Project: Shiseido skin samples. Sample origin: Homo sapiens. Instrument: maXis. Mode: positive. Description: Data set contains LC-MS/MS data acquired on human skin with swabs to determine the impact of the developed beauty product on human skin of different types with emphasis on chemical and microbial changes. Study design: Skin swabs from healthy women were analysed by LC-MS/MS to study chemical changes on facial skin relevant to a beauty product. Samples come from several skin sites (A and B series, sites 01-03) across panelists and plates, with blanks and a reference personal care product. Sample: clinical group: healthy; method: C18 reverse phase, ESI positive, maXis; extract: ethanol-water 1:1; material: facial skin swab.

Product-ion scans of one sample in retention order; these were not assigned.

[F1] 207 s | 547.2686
**high [over 40%]** 513.2755; 513.7770; 524.2631; 524.7688
**mid [10 to 40%]** 146.1270; 157.0799; 189.0415; 207.0535; 233.0734; 262.1382; 273.8606; 312.3867; 321.1289; 333.0676; 441.1245; 460.2463; 464.7357; 479.2799; 525.2754
**low [up to 10%]** 102.0526; 117.0881; 131.0771; 158.0838; 177.1147; 261.0703; 264.0288; 295.0999; 329.1185; 337.0971; 357.0868; 370.1836; 392.2076; 396.8051; 485.3199; 528.7353; 534.2401

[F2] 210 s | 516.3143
**high [over 40%]** 89.0595; 133.0865; 177.1110; 221.1381
**mid [10 to 40%]** 117.0913; 175.0974; 199.1273; 265.1651; 283.1750
**low [up to 10%]** 87.0462; 88.0459; 90.0629; 102.0678; 107.0678; 111.0759; 135.1032; 155.0949; 162.1189; 178.1154; 215.0560; 223.1611; 239.1453; 243.1453; 309.1958; 327.2022; 331.2004; 371.2196; 372.2334; 449.2679; 451.5132; 459.2863; 475.4444; 475.9708; 499.6644; 507.4962; 516.3104

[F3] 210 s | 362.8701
**high [over 40%]** 133.0862; 277.0973
**mid [10 to 40%]** 86.0577; 89.0599; 130.0728; 131.0675; 139.0493; 146.0723; 157.0806; 160.1423; 161.0646; 177.1104; 181.0466; 196.0918; 199.1243; 213.1264; 233.0734; 239.2459; 240.1134; 249.1055; 253.0737; 262.1272; 278.3083; 283.1807; 297.0390; 300.1665; 321.0157; 321.1251; 328.1768; 328.6708; 329.1246; 338.9224; 340.1428; 361.2981

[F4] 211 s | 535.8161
**high [over 40%]** 89.0596; 133.0866; 177.1127
**mid [10 to 40%]** 221.1385; 283.1753
**low [up to 10%]** 80.0540; 87.0433; 90.0672; 107.0696; 117.0910; 124.0829; 131.0693; 134.0906; 155.0997; 161.1172; 168.1026; 175.1004; 178.1142; 199.1246; 219.1249; 223.1528; 239.1475; 243.1507; 265.1642; 327.2026; 353.2184; 371.2343; 415.2604; 485.2893; 527.3099

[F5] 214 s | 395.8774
**high [over 40%]** 89.0602; 133.0865; 177.1129
**mid [10 to 40%]** 102.0669; 124.0800; 155.0995; 178.1163; 221.1388; 265.1681; 283.1775; 393.8733; 394.2059
**low [up to 10%]** 80.0538; 90.0632; 134.0908; 144.0767; 146.0943; 166.0887; 175.0956; 188.1040; 199.1225; 222.1416; 233.0692; 239.1466; 243.1500; 284.1725; 309.1962; 327.2013; 393.2098; 395.8788

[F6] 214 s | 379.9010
**high [over 40%]** 133.0856; 177.1181
**mid [10 to 40%]** 89.0596; 102.0695; 114.0633; 117.0917; 119.0848; 121.0689; 124.0797; 125.0641; 133.1163; 134.0853; 146.0945; 155.0975; 164.1031; 179.0682; 199.1288; 201.1185; 218.1065; 219.1228; 221.1347; 239.1492; 290.9048; 292.9557; 326.9251; 327.2185; 337.1330; 371.7140; 378.1513
**low [up to 10%]** 137.0596; 145.0614; 251.1317

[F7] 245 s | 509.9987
**high [over 40%]** 498.4934; 507.4980
**mid [10 to 40%]** 89.0627; 95.0106; 133.0841; 177.1178; 229.9208; 259.9476; 283.1788; 321.9276; 395.4761; 408.1193; 454.9325; 481.1296; 487.8311; 507.3008; 508.0066
**low [up to 10%]** 135.0666; 175.0814; 199.0424; 203.0930; 261.9581; 281.0834; 307.1931; 323.1358; 327.1275; 340.1248; 411.9444; 434.0052; 452.1031; 453.0217; 460.9706; 498.3642; 499.5063; 501.9211

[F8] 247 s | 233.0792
**high [over 40%]** 233.0798
**mid [10 to 40%]** 98.1037; 145.0861; 161.9976; 208.9357; 215.1049
**low [up to 10%]** 191.0197

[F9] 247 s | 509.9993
**high [over 40%]** 133.0873; 166.0893; 507.2686; 507.4958
**mid [10 to 40%]** 150.9704; 197.1178; 205.0860; 221.1390; 227.1693; 232.1254; 235.0860; 241.9088; 242.0074; 243.0955; 250.9073; 262.1114; 265.1343; 297.1327; 336.1481; 350.9265; 351.1375; 359.8706; 413.9498; 416.8973; 422.8458; 457.5281; 462.0076; 471.1868; 472.2682; 480.5346; 482.5109; 484.4409; 485.4566; 489.7889; 491.0583; 508.3017

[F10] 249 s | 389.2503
**high [over 40%]** 389.2503
**mid [10 to 40%]** 247.0872; 269.1042; 351.1898; 369.1894; 387.2048
**low [up to 10%]** 89.0824; 129.0545; 133.0966; 147.0854; 199.9999; 218.0649; 221.0792; 223.1556; 231.1415; 233.0716; 241.1889; 259.1621; 265.0674; 274.8883; 291.1563; 314.1092; 314.8382; 316.8575; 323.0951; 327.1595; 350.8789; 351.2698; 353.1968; 354.8941; 367.1830; 370.8754; 371.2290; 375.8754; 382.2813; 387.2664

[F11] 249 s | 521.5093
**high [over 40%]** 498.4846; 507.4984
**mid [10 to 40%]** 103.0750; 104.0791; 133.0851; 134.0867; 135.0864; 165.0676; 166.0680; 175.1002; 206.1368; 217.1233; 233.0657; 233.1348; 292.1702; 309.1709; 327.2294; 346.2011; 347.2766; 395.4773; 401.1126; 413.9070; 442.4900; 458.2488; 480.9841; 498.1478; 498.6059; 498.9897; 508.0006; 510.1491; 514.4750; 519.1004; 519.2445; 519.3054

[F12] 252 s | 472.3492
**high [over 40%]** 472.3477
**mid [10 to 40%]** 87.0427; 104.0801; 117.0908; 124.0840; 147.1026; 161.1209; 162.1054; 172.0337; 173.0801; 175.1602; 186.1067; 189.0408; 205.1890; 232.1249; 256.0941; 263.1772; 324.1965; 343.1895; 351.0662; 351.3751; 372.0986; 383.2861; 394.9897; 410.8223; 417.8387; 423.1689; 437.2467; 441.9867; 442.2141; 448.2292; 453.2462; 455.3233; 468.3875; 470.2697
**low [up to 10%]** 195.0994

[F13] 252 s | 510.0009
**high [over 40%]** 498.4972; 498.9880; 507.4986
**mid [10 to 40%]** 89.0634; 103.0742; 124.0788; 133.0852; 153.0052; 177.1152; 210.1136; 219.1744; 231.0703; 231.1615; 235.1290; 277.9264; 287.9927; 290.0215; 302.1820; 340.9344; 371.1960; 375.1305; 397.2064; 411.8541; 430.8002; 438.1673; 447.2588; 451.4789; 470.8006; 489.4919; 494.1439; 498.5869; 499.4834; 507.3048; 507.8058; 507.9926; 508.2836

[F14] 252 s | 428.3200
**high [over 40%]** 103.0767; 133.0869; 147.1020; 428.3228
**mid [10 to 40%]** 89.0618; 117.0927; 131.0658; 135.0825; 148.1043; 163.0762; 163.1105; 177.1128; 199.0930; 207.0517; 217.1060; 233.0718; 239.1484; 251.0743; 253.1565; 256.0375; 274.0920; 281.1964; 310.9821; 318.8108; 327.2013; 339.8999; 341.1157; 343.6868; 348.8955; 355.2024; 374.8304; 394.2607; 396.1811; 411.1563; 425.8691; 426.2644

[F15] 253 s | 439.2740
**high [over 40%]** 103.0754
**mid [10 to 40%]** 89.0582; 117.0923; 147.1015; 158.0931; 177.1126; 191.1262; 268.1638; 437.2126
**low [up to 10%]** 129.0903; 131.1049; 143.1017; 171.1189; 195.1126; 206.1402; 235.1601; 249.1743; 251.0879; 292.1600; 297.1895; 311.2052; 341.2214; 349.1525; 350.7825; 366.3842; 403.2351; 433.8311; 437.2664

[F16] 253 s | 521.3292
**high [over 40%]** 521.3298
**mid [10 to 40%]** 498.4941; 507.5023
**low [up to 10%]** 111.0414; 111.0779; 117.0538; 133.0902; 161.1172; 177.1141; 188.1040; 211.9488; 222.1199; 229.9189; 240.1584; 305.1629; 334.9954; 390.8166; 392.2638; 416.4692; 437.8113; 454.9181; 480.7613; 481.2509; 482.9599; 498.6613; 499.1340; 499.4864; 501.5130; 501.5548; 507.9986; 508.4926; 509.4865; 510.0065; 516.4996; 519.0105; 519.3199

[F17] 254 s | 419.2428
**high [over 40%]** 417.2394; 419.2447
**mid [10 to 40%]** 117.0532; 117.0919; 121.0899; 143.1096; 161.1158; 167.0650; 173.0898; 177.1156; 181.0473; 194.9095; 205.0810; 222.1045; 275.0583; 285.1736; 297.1887; 317.1141; 323.1248; 327.1123; 331.1776; 333.2011; 336.3182; 369.1474; 377.1220; 392.0205; 393.1205; 401.2184; 401.2754; 404.0165; 407.1086; 416.7370; 416.8930

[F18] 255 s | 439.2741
**high [over 40%]** 89.0647; 103.0740; 117.0912; 147.1060; 161.1207; 177.1106; 204.0984; 224.1342; 323.2062; 355.1133; 370.8193
**mid [10 to 40%]** 94.0664; 123.0460; 133.0867; 155.0670; 179.0728; 180.1348; 187.1157; 189.0363; 239.0123; 239.1297; 246.1505; 261.1297; 271.1537; 288.1955; 335.2224; 344.1592; 349.8991; 365.1397; 377.1620; 418.9086; 419.2708; 420.2238; 428.2781

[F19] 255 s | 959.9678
**high [over 40%]** 959.9656
**mid [10 to 40%]** 119.0492; 131.0500; 167.0752; 211.0914; 256.1787; 325.0798; 347.1436; 350.1087; 384.0990; 386.0708; 467.7055; 481.3360; 496.2256; 557.7250; 625.0574; 650.1968; 686.8605; 703.0273; 721.2139; 737.7447; 748.2421; 754.7109; 761.8249; 764.6250; 776.4968; 801.4282; 815.2518; 816.8312; 818.9383; 823.8911; 829.5470; 882.9020; 890.7321; 957.9854; 958.3465

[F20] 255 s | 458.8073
**high [over 40%]** 103.0761; 117.0894; 147.1022
**mid [10 to 40%]** 89.0598; 107.0841; 115.0465; 129.0954; 177.1107; 190.1263; 191.1272; 191.1503; 206.1448; 231.1468; 246.1543; 268.1573; 290.1707; 297.1950; 319.1925; 323.2103; 345.1814; 449.1353
**low [up to 10%]** 121.0866; 194.1589; 209.1436; 219.1407; 221.1330; 281.1896; 301.1750; 301.3324; 419.2096; 422.2365

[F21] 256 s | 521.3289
**high [over 40%]** 521.3284
**mid [10 to 40%]** 498.4945; 507.4997
**low [up to 10%]** 103.0768; 120.0918; 165.0947; 232.9513; 234.1552; 247.9246; 248.1148; 249.9272; 276.1015; 289.0405; 293.1490; 296.0654; 324.0971; 339.9776; 341.1502; 392.2378; 393.8782; 395.4881; 398.2686; 409.8430; 424.4676; 438.2341; 453.9449; 480.4824; 481.3349; 485.2958; 485.7846; 500.4520; 516.5104; 519.0106; 519.3030; 519.3771; 519.6094

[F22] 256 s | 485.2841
**high [over 40%]** 485.2848
**mid [10 to 40%]** 103.0763; 117.0925; 133.0848; 147.1027; 483.2976
**low [up to 10%]** 89.0603; 99.0791; 134.0859; 151.0922; 165.1097; 177.1137; 180.1069; 189.1535; 191.1211; 195.1136; 208.1209; 224.1269; 233.9001; 239.1400; 320.1743; 350.8825; 368.8846; 374.8334; 446.8701; 447.2445; 459.2355; 465.2915; 482.2625; 482.7948

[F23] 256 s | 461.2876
**high [over 40%]** 103.0747
**mid [10 to 40%]** 117.0889; 124.0822; 133.0871; 147.1017; 161.1279; 177.1121; 239.1473; 252.0733; 283.1572; 323.1983; 459.2593; 459.2957
**low [up to 10%]** 158.0914; 162.1107; 180.1058; 191.1341; 204.1011; 243.1622; 277.0818; 281.1819; 287.1467; 389.2224; 421.4181; 431.1999; 450.4688; 458.9194

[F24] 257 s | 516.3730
**high [over 40%]** 103.0753; 133.0851; 516.3737
**mid [10 to 40%]** 83.0506; 89.0603; 121.0881; 145.0923; 161.1155; 203.1321; 223.1564; 233.0679; 249.9359; 259.0903; 275.1182; 277.0945; 281.1960; 301.1568; 305.1328; 307.2150; 309.1921; 323.0810; 327.2111; 335.1327; 338.8918; 412.7134; 432.4821; 460.7600; 480.4692; 483.2659; 492.9957; 498.4898; 507.5001; 508.0150; 513.6129; 514.2751

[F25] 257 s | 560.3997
**high [over 40%]** 560.3970
**mid [10 to 40%]** 103.0769; 117.0922; 127.0748; 147.1027; 189.1471; 477.2852
**low [up to 10%]** 179.1251; 183.0663; 188.0134; 189.1129; 191.1303; 196.0823; 233.1738; 243.1557; 258.1531; 261.0155; 261.1085; 269.1247; 283.1832; 305.0889; 317.1177; 329.8792; 358.1765; 364.2222; 374.1045; 437.1997; 451.1007; 472.3328; 495.0191; 511.1754; 526.8016; 527.8676; 529.3076; 543.3665; 548.5003

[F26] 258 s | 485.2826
**high [over 40%]** 485.2804
**mid [10 to 40%]** 87.0426; 117.0932; 133.0827; 147.1033; 161.1116; 191.1274; 202.1189; 207.0556; 261.0344; 353.9799; 460.3211; 482.7867
**low [up to 10%]** 87.0817; 89.0496; 101.0597; 104.0789; 121.0866; 148.1040; 169.0555; 177.1611; 181.0332; 188.1914; 189.0414; 192.1322; 202.9951; 221.1420; 233.0609; 301.8821; 308.8953; 321.2023; 391.2396; 407.3542; 440.1639; 451.2444; 482.2891

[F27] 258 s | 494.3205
**high [over 40%]** 103.0753; 147.1030
**mid [10 to 40%]** 89.0588; 117.0910; 133.0859; 133.1021; 161.1183; 177.1112; 191.1256; 491.2614; 492.2887; 492.7964; 494.3139
**low [up to 10%]** 101.0600; 104.0953; 131.1071; 146.0930; 159.1210; 165.1062; 176.1242; 192.1295; 202.1228; 221.1365; 224.1423; 234.0667; 257.1463; 265.1648; 267.1951; 283.1904; 315.1788; 355.2206; 420.2871; 421.2427; 425.2711; 479.2767; 485.2737

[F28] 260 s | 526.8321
**high [over 40%]** 103.0738; 133.0861
**mid [10 to 40%]** 87.0444; 117.0919; 147.0978; 161.1200; 177.1128; 195.1082; 235.1479; 297.1907; 327.2043; 344.3150; 367.2234; 415.2621; 419.2420; 495.2700; 507.5029; 524.8560
**low [up to 10%]** 127.0540; 175.1373; 180.1089; 187.0506; 249.1674; 276.1507; 287.6920; 342.2276; 349.1158; 425.2646; 462.2784; 524.3691

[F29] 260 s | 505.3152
**high [over 40%]** 89.0603; 103.0764; 125.0912; 133.0866; 134.0915; 151.0844; 171.0985; 246.1494
**mid [10 to 40%]** 117.9960; 118.0909; 124.0797; 131.0755; 133.1054; 137.1338; 147.1024; 177.1083; 187.1123; 207.0522; 254.0762; 254.1438; 277.1827; 309.1854; 314.1550; 329.0688; 351.1636; 359.2123; 364.1369; 401.9518; 444.1479; 486.2745; 489.9167; 490.7934; 498.4893; 502.2797; 503.3093

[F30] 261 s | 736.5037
**high [over 40%]** 736.5057
**low [up to 10%]** 81.0707; 102.9231; 103.0765; 117.0843; 118.0930; 130.0955; 147.1035; 151.0728; 162.1212; 171.0500; 179.1153; 184.0733; 191.1205; 209.0809; 274.0833; 274.1404; 286.1389; 291.2177; 326.2259; 339.8689; 355.0002; 367.2624; 369.1728; 382.2246; 396.9729; 435.1773; 465.1365; 486.8126; 495.7482; 496.3982; 529.1337; 567.0676; 614.7537; 618.1600; 623.0446

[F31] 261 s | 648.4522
**high [over 40%]** 648.4520
**low [up to 10%]** 117.0893; 123.0814; 132.1166; 133.0863; 133.1014; 147.1362; 177.1130; 178.1104; 191.1325; 217.0677; 268.0735; 275.2007; 305.1585; 307.2121; 339.1557; 390.1709; 390.3589; 397.2093; 422.2448; 428.1442; 432.1401; 434.2972; 444.0692; 480.2907; 487.2324; 494.3072; 495.2206; 510.0554; 521.3367; 525.2878; 530.2794; 602.0999; 622.5002; 625.3489; 646.3711

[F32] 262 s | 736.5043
**high [over 40%]** 736.5051
**mid [10 to 40%]** 103.0758
**low [up to 10%]** 89.0637; 101.0574; 117.0895; 126.0618; 133.0847; 147.1007; 148.1022; 162.1232; 173.1628; 184.0792; 214.0879; 218.1534; 249.1718; 257.0865; 298.0606; 320.0630; 342.2461; 369.2195; 377.2112; 386.2196; 387.4424; 389.2043; 399.1372; 429.4631; 509.0116; 513.5209; 516.4289; 531.9554; 563.7743; 585.3815; 623.3616; 705.6934; 719.4680; 733.2013

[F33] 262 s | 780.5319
**high [over 40%]** 780.5324
**low [up to 10%]** 101.0599; 103.0757; 117.0557; 117.0909; 131.1038; 133.0814; 141.0927; 147.1004; 161.1118; 177.1168; 179.1419; 188.0954; 191.1270; 193.1323; 195.1133; 202.0787; 205.1487; 237.1425; 275.9992; 286.1655; 287.1841; 323.1265; 326.9232; 341.2344; 461.3134; 581.3210; 596.7736; 626.7111; 655.4095; 663.9184; 714.1467; 716.7360; 769.0294; 777.7294; 778.3714

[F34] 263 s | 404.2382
**high [over 40%]** 404.2365
**mid [10 to 40%]** 103.0758; 180.1052; 401.7314
**low [up to 10%]** 104.0758; 117.0911; 118.1009; 133.0854; 143.0889; 143.1062; 147.1043; 155.0672; 157.1234; 161.1184; 209.1338; 221.1304; 226.2164; 233.0700; 247.1192; 253.1670; 254.1361; 271.2412; 283.2278; 305.8256; 315.1821; 319.1780; 335.1412; 368.8710; 369.9823; 392.8410; 402.2427

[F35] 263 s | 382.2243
**high [over 40%]** 382.2221
**mid [10 to 40%]** 87.0430; 89.0604; 99.0452; 117.0933; 133.0860; 177.1102; 202.1172; 246.9762; 249.1258; 256.1537; 261.0935; 265.1429; 265.1725; 291.1244; 313.8702; 318.9041; 323.2200; 329.1893; 343.1391; 347.9598; 353.8536; 359.2029; 362.2964; 365.2407; 373.1621; 374.9554; 377.2241; 379.7195; 380.2064; 380.3767

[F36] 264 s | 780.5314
**high [over 40%]** 780.5281
**mid [10 to 40%]** 103.0759
**low [up to 10%]** 102.0888; 117.0880; 118.1072; 133.0847; 147.1000; 148.1056; 161.1094; 179.1263; 191.1331; 192.1136; 207.0619; 207.1233; 237.1096; 280.9877; 299.1950; 305.1279; 371.2170; 396.2765; 398.2339; 407.2668; 413.2706; 425.0341; 433.7726; 502.7645; 517.8489; 528.1570; 594.8682; 649.8851; 675.3620; 676.7903; 704.7970; 777.2659; 778.2600; 778.4745

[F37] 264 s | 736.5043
**high [over 40%]** 736.5049
**mid [10 to 40%]** 431.9644; 602.7568; 730.9543; 734.3976
**low [up to 10%]** 125.0955; 131.1034; 161.1070; 189.1145; 193.1212; 243.1414; 243.1766; 307.1862; 311.1967; 326.2119; 342.2203; 347.2270; 367.2282; 394.1146; 419.4336; 430.2123; 451.2281; 465.7039; 481.1892; 501.1652; 510.2200; 511.2827; 529.4218; 537.7794; 539.1819; 539.6605; 573.0059; 629.1981; 642.3718; 655.3517; 685.3735

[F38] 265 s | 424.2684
**high [over 40%]** 103.0744; 117.0918; 147.1036
**mid [10 to 40%]** 87.0716; 89.0559; 129.0920; 133.0861; 160.0871; 161.1171; 166.0854; 177.1112; 191.1271; 199.0956; 202.1153; 205.1422; 206.1318; 224.1351; 228.1488; 240.9999; 253.1477; 259.1584; 261.1440; 275.1512; 297.1951; 378.1999; 391.2310; 415.2619; 424.2711

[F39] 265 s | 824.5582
**high [over 40%]** 824.5580
**low [up to 10%]** 103.0737; 117.0956; 118.0981; 131.0853; 139.0370; 147.1003; 161.1213; 177.1075; 181.1210; 191.1204; 195.1281; 205.1454; 207.0669; 219.1383; 222.0750; 270.2305; 337.9101; 357.2437; 427.9178; 429.2122; 449.9196; 453.3473; 469.9297; 482.1541; 497.4023; 531.3086; 538.7766; 549.3130; 561.2879; 583.9365; 585.7454; 588.2805; 608.4568; 731.4169; 822.0032

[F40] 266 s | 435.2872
**high [over 40%]** 103.0755; 117.0910; 133.0869; 147.1025
**mid [10 to 40%]** 81.0433; 87.0400; 87.0644; 89.0626; 101.0631; 104.0882; 135.0968; 158.0927; 161.1141; 165.1177; 175.0981; 177.1137; 179.1306; 191.1244; 197.0063; 221.1371; 235.1497; 253.1613; 263.1917; 265.1640; 267.1783; 269.1540; 279.1823; 297.1895; 391.1997; 417.2522; 432.2420; 433.2648
**low [up to 10%]** 361.0478
